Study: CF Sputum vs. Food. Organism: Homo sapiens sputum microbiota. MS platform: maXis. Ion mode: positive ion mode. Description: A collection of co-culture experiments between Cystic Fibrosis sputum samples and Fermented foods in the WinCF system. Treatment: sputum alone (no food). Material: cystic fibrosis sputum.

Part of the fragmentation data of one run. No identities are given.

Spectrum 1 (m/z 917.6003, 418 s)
strong [over 20%]: 482.358 / 480.310 / 438.297 / 462.299
weak [up to 20%]: 104.108 / 544.337 / 483.362 / 522.354 / 439.299 / 340.296 / 481.310 / 339.290 / 545.349 / 482.278

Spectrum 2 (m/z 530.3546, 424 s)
strong [over 20%]: 471.284 / 472.290 / 104.108 / 339.291 / 389.306 / 146.982
weak [up to 20%]: 93.069 / 303.225 / 86.098 / 95.087 / 105.072 / 473.259 / 156.021 / 378.317

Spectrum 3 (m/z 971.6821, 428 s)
strong [over 20%]: 508.376 / 509.380 / 104.107
weak [up to 20%]: 506.361 / 506.329 / 508.269 / 630.618 / 367.127 / 507.343 / 550.315 / 521.247 / 530.355 / 851.594 / 347.292

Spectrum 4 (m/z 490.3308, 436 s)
strong [over 20%]: 318.317 / 336.322 / 337.328 / 319.316 / 109.098 / 337.202 / 163.109
weak [up to 20%]: 165.093 / 270.275 / 77.884 / 104.104 / 165.119 / 244.207 / 98.987

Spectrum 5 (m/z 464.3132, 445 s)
strong [over 20%]: 185.080 / 165.112 / 215.095 / 188.089 / 359.081 / 121.063 / 310.308 / 146.081 / 184.121 / 261.131 / 186.087 / 338.063 / 155.005 / 243.124

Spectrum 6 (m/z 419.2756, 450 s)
strong [over 20%]: 419.276
weak [up to 20%]: 142.063 / 293.133 / 184.072 / 294.133 / 199.078 / 189.131 / 208.137 / 251.195 / 102.055 / 147.116 / 107.086 / 183.119 / 138.092

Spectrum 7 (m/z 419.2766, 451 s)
strong [over 20%]: 419.277
weak [up to 20%]: 171.063 / 293.137 / 121.067 / 270.276 / 112.049 / 288.267 / 332.324 / 417.344 / 133.079 / 184.076 / 319.364 / 121.897 / 257.220

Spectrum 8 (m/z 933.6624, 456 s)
strong [over 20%]: 466.328 / 468.344 / 467.332
weak [up to 20%]: 469.348 / 425.301 / 546.348 / 312.322 / 490.330 / 426.304 / 343.206 / 450.333 / 448.321 / 451.331 / 142.029

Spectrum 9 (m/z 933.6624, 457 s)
strong [over 20%]: 466.329 / 467.333 / 468.343
weak [up to 20%]: 425.299 / 469.350 / 423.290 / 204.087 / 448.318 / 532.372 / 155.011 / 198.050 / 138.055 / 613.623 / 294.313

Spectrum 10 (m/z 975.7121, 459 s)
strong [over 20%]: 510.391 / 511.394
weak [up to 20%]: 508.376 / 104.107 / 510.294 / 512.398 / 204.084 / 509.395 / 509.365 / 532.373 / 488.308 / 466.330 / 225.814 / 630.606

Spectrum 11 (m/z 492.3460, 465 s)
strong [over 20%]: 320.331 / 338.341 / 321.336
weak [up to 20%]: 339.346 / 418.309 / 355.323 / 492.350 / 95.089 / 98.981 / 198.054 / 419.308 / 474.334 / 155.007 / 322.332

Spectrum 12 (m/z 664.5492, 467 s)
strong [over 20%]: 366.299 / 321.241
weak [up to 20%]: 367.301 / 322.244 / 363.256 / 264.272 / 523.471 / 323.246 / 368.308 / 520.508 / 363.287 / 367.227 / 364.297 / 280.257

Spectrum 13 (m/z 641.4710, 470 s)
strong [over 20%]: 343.221 / 321.240 / 344.227 / 345.238
weak [up to 20%]: 341.265 / 264.273 / 341.205 / 347.252 / 322.242 / 346.241 / 343.264 / 342.216 / 323.258 / 621.461

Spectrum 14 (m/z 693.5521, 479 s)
strong [over 20%]: 552.535 / 392.313 / 550.514 / 553.535 / 184.074 / 551.521 / 393.315
weak [up to 20%]: 549.488 / 393.262 / 554.541 / 259.174 / 322.248 / 309.907 / 321.240

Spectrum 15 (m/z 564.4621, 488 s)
strong [over 20%]: 270.279 / 564.466 / 104.107 / 321.209 / 184.073 / 271.277
weak [up to 20%]: 88.077 / 270.312 / 546.444 / 562.425 / 121.066 / 561.508 / 295.186 / 295.084

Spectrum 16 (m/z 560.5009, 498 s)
strong [over 20%]: 270.279 / 321.203 / 560.494 / 301.136 / 515.315 / 102.090 / 184.073 / 395.346 / 546.440 / 124.118 / 282.047 / 402.365 / 237.120 / 247.163

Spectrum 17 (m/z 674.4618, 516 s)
strong [over 20%]: 267.123 / 323.186 / 415.172 / 433.182 / 184.072 / 379.247 / 324.190 / 489.255 / 527.298 / 471.241
weak [up to 20%]: 472.241 / 268.126 / 528.298 / 321.242

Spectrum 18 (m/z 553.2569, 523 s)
strong [over 20%]: 553.255 / 270.279
weak [up to 20%]: 550.631 / 311.306 / 288.288 / 419.181 / 551.626 / 379.281 / 409.362 / 282.188 / 117.104 / 284.272 / 429.380 / 246.995

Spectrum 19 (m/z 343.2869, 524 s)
strong [over 20%]: 184.074 / 264.269
weak [up to 20%]: 265.268 / 95.082 / 185.075 / 133.100 / 137.134 / 240.231 / 125.003 / 153.130 / 86.097 / 266.273 / 111.049 / 183.173

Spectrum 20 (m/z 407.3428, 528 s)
strong [over 20%]: 407.342
weak [up to 20%]: 184.076 / 105.071 / 264.266 / 125.000 / 182.086 / 405.300 / 134.159 / 279.771 / 375.334 / 175.144 / 175.075 / 193.100 / 292.111

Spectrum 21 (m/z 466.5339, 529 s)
strong [over 20%]: 466.534
weak [up to 20%]: 242.285 / 179.147 / 397.816 / 123.116 / 132.099 / 184.077 / 464.346 / 264.268 / 323.341 / 425.418 / 176.110 / 185.153 / 213.033

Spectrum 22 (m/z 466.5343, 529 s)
strong [over 20%]: 466.536
weak [up to 20%]: 149.020 / 407.325 / 109.114 / 184.076 / 196.139 / 407.353 / 420.260 / 464.424 / 119.087 / 280.148 / 338.352 / 349.206 / 179.035

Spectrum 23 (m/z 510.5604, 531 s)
strong [over 20%]: 510.559 / 492.549 / 258.277
weak [up to 20%]: 184.072 / 85.103 / 286.313 / 137.135 / 132.083 / 254.283 / 335.182 / 447.307 / 149.032 / 255.291 / 283.319

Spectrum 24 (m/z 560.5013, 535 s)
strong [over 20%]: 560.502
weak [up to 20%]: 184.073 / 517.324 / 397.379 / 175.183 / 557.398 / 102.068 / 119.087 / 282.271 / 261.102 / 185.075 / 302.156 / 428.379 / 175.133

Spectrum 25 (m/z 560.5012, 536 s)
strong [over 20%]: 560.502
weak [up to 20%]: 296.262 / 397.364 / 423.388 / 518.334 / 517.324 / 66.070 / 184.069 / 195.124 / 398.368 / 221.116 / 275.242 / 499.315 / 227.214

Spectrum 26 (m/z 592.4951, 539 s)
strong [over 20%]: 592.492 / 298.310 / 590.453 / 184.072
weak [up to 20%]: 104.107 / 321.202 / 299.314 / 316.315 / 574.480 / 264.267 / 125.007 / 177.178 / 291.197 / 574.513

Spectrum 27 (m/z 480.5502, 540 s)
strong [over 20%]: 480.551
weak [up to 20%]: 341.309 / 121.065 / 184.076 / 134.101 / 111.079 / 177.165 / 447.320 / 307.296 / 275.097 / 311.221 / 183.090 / 256.294 / 443.817

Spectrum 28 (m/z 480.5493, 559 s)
strong [over 20%]: 480.551
weak [up to 20%]: 478.374 / 92.052 / 107.089 / 213.129 / 257.227 / 122.084 / 126.101 / 356.269 / 95.082 / 205.197 / 392.336 / 97.101 / 240.265

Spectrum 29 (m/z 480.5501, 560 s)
strong [over 20%]: 480.550
weak [up to 20%]: 306.227 / 370.226 / 161.006 / 188.097 / 133.100 / 120.081 / 215.080 / 257.284 / 101.072 / 240.262 / 324.359 / 203.050 / 269.230

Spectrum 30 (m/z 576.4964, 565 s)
strong [over 20%]: 576.499 / 298.311 / 219.171 / 299.310 / 574.439 / 531.340 / 573.431
weak [up to 20%]: 533.351 / 220.200 / 120.080 / 304.267 / 167.096 / 306.212 / 347.339

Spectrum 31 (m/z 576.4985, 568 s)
strong [over 20%]: 576.495 / 298.311 / 219.174 / 573.421 / 531.343 / 298.230
weak [up to 20%]: 121.065 / 321.235 / 574.388 / 437.403 / 102.102 / 390.378 / 561.638 / 104.059

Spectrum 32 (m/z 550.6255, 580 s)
strong [over 20%]: 550.626 / 411.389 / 270.280
weak [up to 20%]: 394.404 / 298.312 / 412.385 / 492.555 / 95.059 / 311.296 / 548.493 / 283.263 / 103.076 / 186.150 / 85.101

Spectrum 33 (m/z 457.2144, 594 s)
strong [over 20%]: 246.103 / 247.108 / 455.500
weak [up to 20%]: 454.497 / 142.063 / 196.085 / 210.098 / 170.070 / 455.353 / 128.122 / 455.408 / 137.132 / 257.147 / 220.093

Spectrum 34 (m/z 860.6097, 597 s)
strong [over 20%]: 184.073 / 518.489 / 262.253 / 501.483 / 519.492 / 500.484 / 466.526
weak [up to 20%]: 842.605 / 843.597 / 676.624 / 95.086 / 186.079 / 284.005 / 285.001

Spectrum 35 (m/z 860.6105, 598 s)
strong [over 20%]: 184.071 / 518.490 / 262.251 / 519.493 / 500.484 / 842.597
weak [up to 20%]: 263.260 / 675.625 / 264.266 / 268.003 / 467.538 / 250.251 / 502.504 / 510.557

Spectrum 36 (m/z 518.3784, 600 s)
strong [over 20%]: 361.193 / 417.257 / 418.254 / 305.133 / 473.319 / 264.268 / 296.254 / 125.000 / 164.157 / 361.277
weak [up to 20%]: 85.030 / 518.383 / 149.134 / 362.199

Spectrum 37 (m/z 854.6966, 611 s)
strong [over 20%]: 184.074
weak [up to 20%]: 794.610 / 185.077 / 854.709 / 167.102 / 99.046 / 851.966 / 366.354 / 445.364 / 498.213 / 521.579 / 791.587 / 439.518 / 837.654

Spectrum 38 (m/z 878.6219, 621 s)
strong [over 20%]: 184.074 / 536.508 / 518.497 / 537.504 / 264.269 / 519.501 / 506.486 / 698.566 / 860.604 / 699.548 / 689.641 / 267.999
weak [up to 20%]: 282.282 / 538.511

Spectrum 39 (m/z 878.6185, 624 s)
strong [over 20%]: 184.074 / 518.494 / 536.508 / 537.508 / 264.266
weak [up to 20%]: 305.982 / 700.568 / 861.607 / 520.505 / 272.264 / 698.560 / 689.651 / 578.531 / 699.569

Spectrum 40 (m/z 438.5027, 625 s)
strong [over 20%]: 438.503
weak [up to 20%]: 419.379 / 394.413 / 151.146 / 215.255 / 203.188 / 227.210 / 135.118 / 162.903 / 186.226 / 176.155 / 107.085 / 254.219 / 97.099

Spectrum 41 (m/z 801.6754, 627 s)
strong [over 20%]: 184.073
weak [up to 20%]: 602.585 / 603.583 / 264.268 / 620.595 / 185.073 / 252.268 / 621.595 / 747.491 / 622.603 / 745.467 / 162.951 / 265.273 / 799.489

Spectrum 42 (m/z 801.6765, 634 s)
strong [over 20%]: 184.074 / 264.267
weak [up to 20%]: 661.613 / 603.593 / 602.588 / 146.980 / 620.600 / 621.608 / 185.077 / 662.625 / 590.581 / 356.360 / 747.496 / 740.470

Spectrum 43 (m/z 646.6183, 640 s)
strong [over 20%]: 264.268 / 282.279
weak [up to 20%]: 262.249 / 646.624 / 265.270 / 252.269 / 165.113 / 610.593 / 95.094 / 283.282 / 363.180 / 644.422 / 116.078 / 98.107

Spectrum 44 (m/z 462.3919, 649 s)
strong [over 20%]: 125.074 / 239.093 / 125.096 / 256.262 / 266.231 / 179.155 / 444.420 / 123.123 / 277.121 / 345.328 / 437.387 / 460.465 / 404.309 / 309.296

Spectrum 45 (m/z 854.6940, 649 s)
strong [over 20%]: 184.073
weak [up to 20%]: 835.486 / 854.686 / 185.075 / 794.605 / 184.101 / 105.068 / 791.405 / 132.102 / 291.227 / 285.258 / 473.290 / 520.509 / 307.261

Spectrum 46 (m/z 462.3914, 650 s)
strong [over 20%]: 462.391 / 420.343 / 95.084 / 118.091 / 124.087 / 119.087 / 183.111 / 107.148 / 258.187 / 444.260 / 258.143 / 165.090 / 154.085 / 371.290

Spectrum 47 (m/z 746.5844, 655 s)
strong [over 20%]: 184.073 / 605.550
weak [up to 20%]: 606.552 / 709.379 / 603.533 / 604.534 / 607.555 / 185.075 / 339.289 / 165.164 / 95.084 / 267.272 / 310.302 / 605.641

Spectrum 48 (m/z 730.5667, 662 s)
strong [over 20%]: 184.073
weak [up to 20%]: 589.551 / 589.509 / 339.289 / 337.276 / 590.547 / 338.275 / 591.530 / 85.096 / 124.999 / 727.567 / 728.591 / 587.525 / 727.624

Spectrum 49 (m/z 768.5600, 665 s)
strong [over 20%]: 184.074 / 164.008 / 709.515 / 627.533 / 766.532
weak [up to 20%]: 146.985 / 605.541 / 628.529 / 630.548 / 758.561 / 710.514 / 629.557 / 725.519 / 631.565

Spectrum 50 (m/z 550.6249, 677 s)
strong [over 20%]: 550.626 / 264.268
weak [up to 20%]: 532.536 / 95.086 / 311.293 / 282.313 / 254.251 / 265.270 / 290.295 / 299.362 / 298.345 / 225.120 / 297.348 / 357.011

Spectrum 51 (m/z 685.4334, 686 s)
strong [over 20%]: 685.435 / 547.467
weak [up to 20%]: 184.078 / 450.195 / 537.601 / 130.160 / 280.273 / 263.242 / 289.987 / 117.089 / 167.139 / 418.296 / 84.079 / 184.898

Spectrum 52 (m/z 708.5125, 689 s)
strong [over 20%]: 551.329 / 607.393 / 663.454 / 664.456 / 495.268 / 608.394 / 552.335 / 184.075 / 665.458
weak [up to 20%]: 496.265 / 609.395 / 439.203 / 553.344 / 205.103

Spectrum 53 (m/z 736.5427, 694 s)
strong [over 20%]: 184.073
weak [up to 20%]: 185.078 / 607.388 / 663.460 / 608.391 / 264.269 / 122.106 / 481.316 / 298.318 / 183.173 / 119.087 / 177.125 / 99.080 / 279.230

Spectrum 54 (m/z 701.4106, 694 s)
strong [over 20%]: 184.073 / 701.411 / 337.277 / 339.289 / 561.514 / 325.268 / 279.268 / 281.297 / 264.270 / 521.502
weak [up to 20%]: 520.511 / 85.068 / 663.461 / 113.095

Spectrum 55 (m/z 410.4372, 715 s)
strong [over 20%]: 312.323 / 184.077 / 280.305 / 127.076 / 389.146 / 123.119 / 193.163 / 106.067 / 107.080 / 130.158 / 95.085 / 320.221 / 214.250 / 264.270

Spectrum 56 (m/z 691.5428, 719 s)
strong [over 20%]: 550.520 / 551.521 / 184.074
weak [up to 20%]: 688.446 / 688.669 / 552.528 / 687.453 / 548.485 / 382.269 / 217.053 / 550.298 / 607.394 / 495.276 / 292.332

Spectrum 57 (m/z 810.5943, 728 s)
strong [over 20%]: 184.072 / 808.581
weak [up to 20%]: 146.983 / 810.593 / 623.497 / 627.532 / 208.000 / 750.502 / 185.071 / 749.517 / 752.509 / 231.119 / 606.540 / 282.280

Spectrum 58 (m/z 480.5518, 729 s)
strong [over 20%]: 480.551
weak [up to 20%]: 478.520 / 340.289 / 254.284 / 180.084 / 354.205 / 353.241 / 86.098 / 130.094 / 135.082 / 215.143 / 254.248 / 109.100 / 124.091

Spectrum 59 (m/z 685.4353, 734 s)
strong [over 20%]: 685.429 / 184.070 / 339.284 / 104.084 / 245.095 / 683.300 / 166.085 / 493.386 / 298.274 / 266.993
weak [up to 20%]: 351.299 / 320.231 / 429.086 / 533.475

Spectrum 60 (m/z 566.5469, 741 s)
strong [over 20%]: 264.268
weak [up to 20%]: 282.278 / 282.315 / 265.271 / 252.272 / 267.228 / 564.544 / 137.136 / 267.257 / 112.038 / 270.248 / 532.503 / 277.197 / 134.064

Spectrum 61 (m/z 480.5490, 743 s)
strong [over 20%]: 480.551 / 207.212 / 254.285
weak [up to 20%]: 135.116 / 427.359 / 242.283 / 83.098 / 123.116 / 115.127 / 109.099 / 268.258 / 125.135 / 418.866 / 159.122

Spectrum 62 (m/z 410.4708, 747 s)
strong [over 20%]: 410.472
weak [up to 20%]: 228.233 / 259.204 / 405.464 / 367.236 / 93.071 / 95.088 / 109.101 / 243.284 / 275.241 / 144.082 / 295.158 / 303.145 / 163.149

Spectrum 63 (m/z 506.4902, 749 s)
strong [over 20%]: 254.284 / 282.315 / 492.547 / 91.055 / 504.513 / 258.279 / 108.960 / 504.311 / 284.864 / 95.090 / 197.969 / 475.474 / 465.411 / 105.071

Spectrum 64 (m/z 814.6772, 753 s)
strong [over 20%]: 184.074 / 264.271 / 616.604
weak [up to 20%]: 252.266 / 617.609 / 634.612 / 185.075 / 810.581 / 812.516 / 86.095 / 796.658 / 673.609 / 265.272 / 627.540

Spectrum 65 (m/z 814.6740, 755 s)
strong [over 20%]: 184.073 / 616.598 / 264.267
weak [up to 20%]: 370.364 / 634.610 / 810.601 / 811.605 / 796.661 / 617.611 / 146.980 / 252.267 / 185.079 / 797.667 / 227.199

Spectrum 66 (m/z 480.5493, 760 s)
strong [over 20%]: 480.550
weak [up to 20%]: 101.090 / 478.679 / 256.260 / 272.264 / 254.283 / 434.294 / 286.117 / 313.247 / 312.994 / 198.227 / 109.098 / 154.157 / 193.121

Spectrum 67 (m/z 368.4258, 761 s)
strong [over 20%]: 368.423 / 329.239 / 327.223 / 325.334
weak [up to 20%]: 324.329 / 215.123 / 203.177 / 214.156 / 354.036 / 161.094 / 268.260 / 83.119 / 110.065 / 213.110

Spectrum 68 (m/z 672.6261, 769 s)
strong [over 20%]: 672.626 / 652.625 / 325.266 / 111.091 / 535.469 / 326.268
weak [up to 20%]: 184.070 / 93.071 / 124.093 / 233.194 / 670.585 / 101.074 / 147.119 / 215.173

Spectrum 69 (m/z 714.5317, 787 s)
strong [over 20%]: 577.520 / 184.073
weak [up to 20%]: 578.521 / 551.503 / 714.540 / 149.130 / 339.293 / 528.476 / 462.294 / 711.413 / 656.458 / 311.259 / 670.482 / 572.505

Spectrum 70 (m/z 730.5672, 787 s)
strong [over 20%]: 184.074 / 339.288 / 265.253 / 337.272 / 340.294 / 589.553 / 684.482
weak [up to 20%]: 587.539 / 586.514 / 461.321 / 337.297 / 727.566 / 728.583 / 199.171

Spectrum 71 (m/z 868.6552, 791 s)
strong [over 20%]: 184.074 / 810.601 / 811.607
weak [up to 20%]: 606.548 / 185.081 / 808.607 / 208.000 / 806.575 / 812.605 / 605.544 / 90.979 / 357.268 / 121.128 / 203.039

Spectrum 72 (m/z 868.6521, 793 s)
strong [over 20%]: 184.073
weak [up to 20%]: 811.607 / 810.599 / 605.546 / 808.620 / 185.076 / 247.113 / 164.068 / 329.164 / 812.604 / 207.126 / 346.044 / 86.100 / 265.263

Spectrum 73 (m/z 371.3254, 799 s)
strong [over 20%]: 268.263 / 369.383 / 208.112
weak [up to 20%]: 325.340 / 331.361 / 207.129 / 296.154 / 56.918 / 100.111 / 176.977 / 234.106 / 258.814 / 309.292 / 184.075

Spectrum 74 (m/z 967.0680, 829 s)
strong [over 20%]: 922.014 / 923.012
weak [up to 20%]: 878.750 / 831.193 / 924.004 / 644.794 / 727.221 / 784.858 / 803.714 / 647.290 / 771.809 / 804.222 / 816.774 / 535.787
